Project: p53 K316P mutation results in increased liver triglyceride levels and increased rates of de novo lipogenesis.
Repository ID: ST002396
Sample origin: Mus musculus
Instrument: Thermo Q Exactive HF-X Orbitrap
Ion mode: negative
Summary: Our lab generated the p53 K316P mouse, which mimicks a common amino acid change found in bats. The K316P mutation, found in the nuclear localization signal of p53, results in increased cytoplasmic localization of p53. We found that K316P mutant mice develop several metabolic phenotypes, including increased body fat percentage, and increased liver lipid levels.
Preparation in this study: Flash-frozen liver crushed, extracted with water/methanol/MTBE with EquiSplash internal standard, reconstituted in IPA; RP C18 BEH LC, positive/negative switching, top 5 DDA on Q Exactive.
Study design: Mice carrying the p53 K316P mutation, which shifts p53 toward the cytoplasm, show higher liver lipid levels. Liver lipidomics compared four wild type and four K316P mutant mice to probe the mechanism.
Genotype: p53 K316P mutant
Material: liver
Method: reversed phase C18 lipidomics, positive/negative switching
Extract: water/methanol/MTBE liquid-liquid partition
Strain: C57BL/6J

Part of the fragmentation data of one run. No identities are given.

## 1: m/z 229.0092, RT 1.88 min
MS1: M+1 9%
- VS (above 70% of base peak): 229.0091

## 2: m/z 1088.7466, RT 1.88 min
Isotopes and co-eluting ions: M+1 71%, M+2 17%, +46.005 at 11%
- VS (above 70% of base peak): 155.0820	197.1286	302.2386
- S (30-70%): 92.9358	143.1185	186.1253	256.2015	602.0233	705.1729	905.8939

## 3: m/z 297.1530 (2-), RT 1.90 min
- VS (above 70% of base peak): 297.1530
- W (below 10%): 52.4661	55.5420	60.6937	72.2929	118.2213	147.6312	183.0108	184.0195	217.2049	217.2340	217.2591	256.9835	276.9904

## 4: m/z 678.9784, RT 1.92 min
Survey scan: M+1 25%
- VS (above 70% of base peak): 166.9919
- S (30-70%): 60.9835
- M (10-30%): 99.0911	120.0917	173.7916	236.9668	266.9871	547.3651

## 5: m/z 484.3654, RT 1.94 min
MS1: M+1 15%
- VS (above 70% of base peak): 125.0963	187.0972
- S (30-70%): 214.8970
- M (10-30%): 484.3636
- W (below 10%): 60.9560	74.9051	81.0112	97.0650	108.0776	122.0897	180.0208	302.1908

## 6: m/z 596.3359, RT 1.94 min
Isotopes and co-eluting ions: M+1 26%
- VS (above 70% of base peak): 60.6915	217.3466
- S (30-70%): 61.6723	104.7093	125.0406	172.2999	238.8883	300.0833

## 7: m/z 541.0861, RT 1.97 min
- VS (above 70% of base peak): 213.0140	497.0933
- M (10-30%): 207.8333	277.1067	328.7101

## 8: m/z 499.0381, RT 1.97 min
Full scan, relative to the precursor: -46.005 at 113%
- VS (above 70% of base peak): 201.1127	453.0325
- S (30-70%): 139.1116
- M (10-30%): 180.8191	213.0152	215.2668	249.1206	369.8767

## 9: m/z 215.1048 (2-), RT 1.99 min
- VS (above 70% of base peak): 122.8931	186.8967	194.9868
- S (30-70%): 125.8720	166.9920
- M (10-30%): 60.8349	60.8379	61.6179	72.1296	97.9760	128.9950	157.8625	167.0094	195.0048

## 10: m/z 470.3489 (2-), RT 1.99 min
- VS (above 70% of base peak): 111.0803	173.0810
- S (30-70%): 215.6801	215.7049
- M (10-30%): 51.5232	55.4328	60.8131	87.5628	97.3666	118.3770	172.4213	268.1207	274.5633	473.6907

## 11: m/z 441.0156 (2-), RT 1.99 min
- VS (above 70% of base peak): 441.0164
- M (10-30%): 215.6734
- W (below 10%): 53.6791	55.4320	60.3500	60.8101	66.7169	72.4350	96.9590	161.0323	171.6532	239.9473	313.4829	380.9748

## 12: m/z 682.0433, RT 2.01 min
- VS (above 70% of base peak): 60.9836	453.0336
- S (30-70%): 222.9937	410.8591	663.0037	682.0395

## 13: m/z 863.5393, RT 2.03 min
- VS (above 70% of base peak): 213.0138	217.1543
- S (30-70%): 217.1784	233.2910	419.1203	435.0212
- M (10-30%): 154.8351

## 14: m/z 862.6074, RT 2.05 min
- VS (above 70% of base peak): 213.0137	218.9660
- S (30-70%): 117.1388	244.0329	288.9024	363.1272	383.9552

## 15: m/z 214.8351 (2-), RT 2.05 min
- VS (above 70% of base peak): 122.8932	186.8970	194.9873
- S (30-70%): 166.9921
- M (10-30%): 60.8228	116.9949	125.8723	128.9949	153.1279	157.8628	195.0059	197.1183	213.2885	221.0750

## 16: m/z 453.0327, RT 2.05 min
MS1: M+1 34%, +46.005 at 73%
- VS (above 70% of base peak): 453.0345
- S (30-70%): 213.0138
- M (10-30%): 143.0110
- W (below 10%): 299.1920

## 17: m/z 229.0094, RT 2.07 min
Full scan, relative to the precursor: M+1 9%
- VS (above 70% of base peak): 229.0093

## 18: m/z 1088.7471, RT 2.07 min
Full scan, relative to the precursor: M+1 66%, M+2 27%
- VS (above 70% of base peak): 197.1289
- S (30-70%): 117.1053	155.0819	186.1243	705.1423	1088.7467
- M (10-30%): 81.0590	81.8741	407.3250

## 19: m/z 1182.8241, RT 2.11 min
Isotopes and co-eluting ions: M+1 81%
- VS (above 70% of base peak): 1182.8198
- S (30-70%): 101.0878	369.9592	987.6998
- M (10-30%): 191.9727	384.8195	790.8409

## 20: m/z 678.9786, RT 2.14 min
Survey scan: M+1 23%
- VS (above 70% of base peak): 166.9915
- S (30-70%): 678.9841
- M (10-30%): 86.9224	264.8766	329.7346

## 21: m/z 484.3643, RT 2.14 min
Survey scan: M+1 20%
- VS (above 70% of base peak): 125.0963	187.0971
- M (10-30%): 301.8255	368.7070	484.3633
- W (below 10%): 149.1303	173.1297	254.0874	345.8263

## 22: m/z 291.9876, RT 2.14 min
- VS (above 70% of base peak): 228.0249	291.9871
- W (below 10%): 85.9320	92.0498

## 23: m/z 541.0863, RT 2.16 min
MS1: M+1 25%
- VS (above 70% of base peak): 497.0970
- S (30-70%): 213.0133	215.7592
- M (10-30%): 172.9305	211.8752	214.2651	302.1925	519.3435
- W (below 10%): 253.1567

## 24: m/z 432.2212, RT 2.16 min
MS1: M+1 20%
- VS (above 70% of base peak): 124.0062
- S (30-70%): 432.2219
- M (10-30%): 79.9560
- W (below 10%): 95.8568	165.7954

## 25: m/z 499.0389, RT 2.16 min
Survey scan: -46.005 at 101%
- VS (above 70% of base peak): 453.0314
- S (30-70%): 139.1121	201.1125	213.0128	218.9491
- M (10-30%): 74.0516	145.8131	183.1024

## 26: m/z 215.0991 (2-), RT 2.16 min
- VS (above 70% of base peak): 122.8930	166.9918	186.8971	194.9872
- S (30-70%): 125.8723	217.4446
- M (10-30%): 60.6853	61.9877	116.9945	120.8917	128.9954	157.8626	195.0052	218.1579

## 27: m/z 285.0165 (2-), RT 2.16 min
- VS (above 70% of base peak): 257.0218
- M (10-30%): 60.6842	217.4445	244.9834	264.9901
- W (below 10%): 57.1340	61.4098	85.7314	104.7335	114.4753	178.9909	199.0613	216.9882	267.1952

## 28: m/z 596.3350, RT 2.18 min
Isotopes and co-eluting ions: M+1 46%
- VS (above 70% of base peak): 214.8882
- M (10-30%): 60.9541	187.0223	220.1445	221.1563	407.1690	596.3333
- W (below 10%): 78.8717	218.9653

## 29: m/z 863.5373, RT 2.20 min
- VS (above 70% of base peak): 214.9254
- S (30-70%): 213.0150
- M (10-30%): 60.9498	160.9996	193.0084	486.4526	609.2023	761.4199	783.6333

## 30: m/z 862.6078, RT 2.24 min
- VS (above 70% of base peak): 213.0136
- S (30-70%): 166.1874	247.2584	280.3431	302.1927	418.1488

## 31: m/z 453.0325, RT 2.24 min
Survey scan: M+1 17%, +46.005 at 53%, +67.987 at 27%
- VS (above 70% of base peak): 453.0341
- S (30-70%): 213.0138
- M (10-30%): 143.0102	227.2004
- W (below 10%): 61.9527	82.0693	137.1716	234.0965

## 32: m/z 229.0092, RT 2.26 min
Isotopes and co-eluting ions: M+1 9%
- VS (above 70% of base peak): 229.0091

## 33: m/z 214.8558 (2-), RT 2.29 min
- VS (above 70% of base peak): 122.8932	194.9873
- S (30-70%): 125.8724	166.9922	186.8970	217.1653
- M (10-30%): 116.9944	128.9943	148.7325	153.1273	167.0121	195.0053	221.6394	229.2255

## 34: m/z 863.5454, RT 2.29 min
- VS (above 70% of base peak): 213.0138
- S (30-70%): 60.9816	63.9370	121.0406	204.2066	233.8236

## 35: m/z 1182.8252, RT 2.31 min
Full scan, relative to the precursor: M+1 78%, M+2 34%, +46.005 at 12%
- VS (above 70% of base peak): 217.0372	217.0614
- S (30-70%): 150.0310	197.1297	671.8306	1149.9609

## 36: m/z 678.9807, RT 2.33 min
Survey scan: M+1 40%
- VS (above 70% of base peak): 166.9923	217.1680
- M (10-30%): 279.1832	516.0601	524.7021

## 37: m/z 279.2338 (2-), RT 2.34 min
- VS (above 70% of base peak): 279.2329
- M (10-30%): 96.9588	259.0211
- W (below 10%): 58.3934	60.7177	65.0003	93.5934	130.9911	216.8298	217.0665	238.9926

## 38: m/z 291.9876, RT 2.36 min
- VS (above 70% of base peak): 228.0252	291.9874
- W (below 10%): 62.9670	74.0086	77.9639	106.8599

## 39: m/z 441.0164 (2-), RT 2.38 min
- VS (above 70% of base peak): 441.0175
- M (10-30%): 217.3293
- W (below 10%): 50.2835	54.6684	60.6910	60.6941	90.5015	96.9591	209.1257

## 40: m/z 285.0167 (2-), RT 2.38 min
- VS (above 70% of base peak): 257.0223
- M (10-30%): 60.6840	178.9919	216.9902	217.4364	244.9830	264.9909
- W (below 10%): 52.2568	67.6675	91.9871	93.2010	101.7611	118.0402	153.2496

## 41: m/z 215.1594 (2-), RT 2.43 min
- VS (above 70% of base peak): 194.9867
- S (30-70%): 122.8932	125.8720	166.9919	186.8969
- M (10-30%): 54.4232	60.8222	67.7196	110.7658	120.8924	128.9948	195.0056	197.1181

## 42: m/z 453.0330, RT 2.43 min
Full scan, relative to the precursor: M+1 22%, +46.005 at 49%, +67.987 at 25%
- VS (above 70% of base peak): 453.0356
- S (30-70%): 213.0146	215.1041
- M (10-30%): 60.9000	143.0103	227.2018
- W (below 10%): 117.1491	160.1457	342.9790

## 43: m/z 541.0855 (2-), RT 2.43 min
- VS (above 70% of base peak): 213.0134	497.0969
- M (10-30%): 53.6629	60.9852	204.9737	395.3432
- W (below 10%): 50.9010	54.6844	85.3834	126.7839

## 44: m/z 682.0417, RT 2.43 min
- VS (above 70% of base peak): 453.0324
- S (30-70%): 60.9823	213.0130	362.8355	641.4730	682.0439

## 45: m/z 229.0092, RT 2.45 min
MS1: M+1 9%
- VS (above 70% of base peak): 229.0091

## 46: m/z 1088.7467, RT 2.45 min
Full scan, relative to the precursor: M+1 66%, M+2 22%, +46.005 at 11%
- VS (above 70% of base peak): 143.1187	155.0810	186.1240	197.1298	256.2041	302.2448
- S (30-70%): 104.9754	114.9645	244.8128	508.3547	746.6682	893.1260	1006.3201

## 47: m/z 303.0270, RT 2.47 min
- VS (above 70% of base peak): 257.0215
- S (30-70%): 259.2434
- M (10-30%): 57.0052	59.0126	59.9350	72.9406	216.9893	218.9492	218.9693	282.9779

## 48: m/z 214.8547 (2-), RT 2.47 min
- VS (above 70% of base peak): 194.9868
- S (30-70%): 122.8934	128.9953	153.1283	166.9922	186.8968
- M (10-30%): 60.9867	89.7214	125.8718	144.7284	154.9945	195.0060	197.1175	218.9468

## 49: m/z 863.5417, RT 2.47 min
- VS (above 70% of base peak): 213.0145
- S (30-70%): 60.9831	60.9862	275.0729	302.2419	306.2947	435.0185	756.9648

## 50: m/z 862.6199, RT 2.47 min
- VS (above 70% of base peak): 60.9831	213.0139
- S (30-70%): 83.8696	630.3947	686.6762	815.7459

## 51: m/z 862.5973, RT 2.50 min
- VS (above 70% of base peak): 213.0148
- S (30-70%): 60.9819	60.9848	130.1687	145.9931	223.9979	464.1849	494.1022	629.7143	659.2968	673.1558	776.0034

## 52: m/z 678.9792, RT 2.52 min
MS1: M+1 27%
- VS (above 70% of base peak): 166.9915
- M (10-30%): 52.9397	101.1356	521.0291

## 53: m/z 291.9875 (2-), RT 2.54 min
- VS (above 70% of base peak): 228.0251	291.9874
- M (10-30%): 215.4485
- W (below 10%): 52.2841	60.8430	77.9643	81.1962	83.4134	90.7154	90.9364	101.6609	170.7710	188.2155	247.3119

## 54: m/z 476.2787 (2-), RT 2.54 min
- VS (above 70% of base peak): 279.2327
- S (30-70%): 215.4444
- M (10-30%): 60.8414
- W (below 10%): 52.0627	60.8384	94.8909	116.4026	181.2973	185.9712	206.9135	253.9458	310.6593	327.3364	332.9860

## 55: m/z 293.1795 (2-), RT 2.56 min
- VS (above 70% of base peak): 293.1794
- S (30-70%): 96.9590
- W (below 10%): 58.4385	60.6326	71.1456	92.9945	193.1597	218.9476	218.9721	228.0268	229.0284	252.9889	253.4590	272.9924

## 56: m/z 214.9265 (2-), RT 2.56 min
- VS (above 70% of base peak): 194.9877
- S (30-70%): 122.8929	125.8719	128.9948	166.9915	186.8974	218.9548
- M (10-30%): 54.8373	60.6322	77.9666	116.9950	143.8606	195.0037	218.9320

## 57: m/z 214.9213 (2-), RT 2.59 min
- VS (above 70% of base peak): 194.9875
- S (30-70%): 122.8935	125.8722	166.9922	186.8977	218.9512
- M (10-30%): 60.6321	61.7599	102.8207	116.9939	128.9952	131.7358	138.3619	197.1188

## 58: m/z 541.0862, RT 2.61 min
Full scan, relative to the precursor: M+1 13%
- VS (above 70% of base peak): 497.0962
- S (30-70%): 213.0142
- M (10-30%): 78.0351	220.1673	253.0312	275.2191	388.0438	471.7906
- W (below 10%): 156.9014

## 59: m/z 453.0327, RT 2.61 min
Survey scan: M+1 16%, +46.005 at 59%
- VS (above 70% of base peak): 453.0356
- S (30-70%): 213.0141
- M (10-30%): 143.0105
- W (below 10%): 60.0242	60.9405	60.9438	119.9945	178.2154	184.2033	208.8435	261.0442	318.0157

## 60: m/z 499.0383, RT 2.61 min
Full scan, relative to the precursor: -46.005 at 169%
- VS (above 70% of base peak): 453.0341
- M (10-30%): 143.9615	158.8096	388.3279
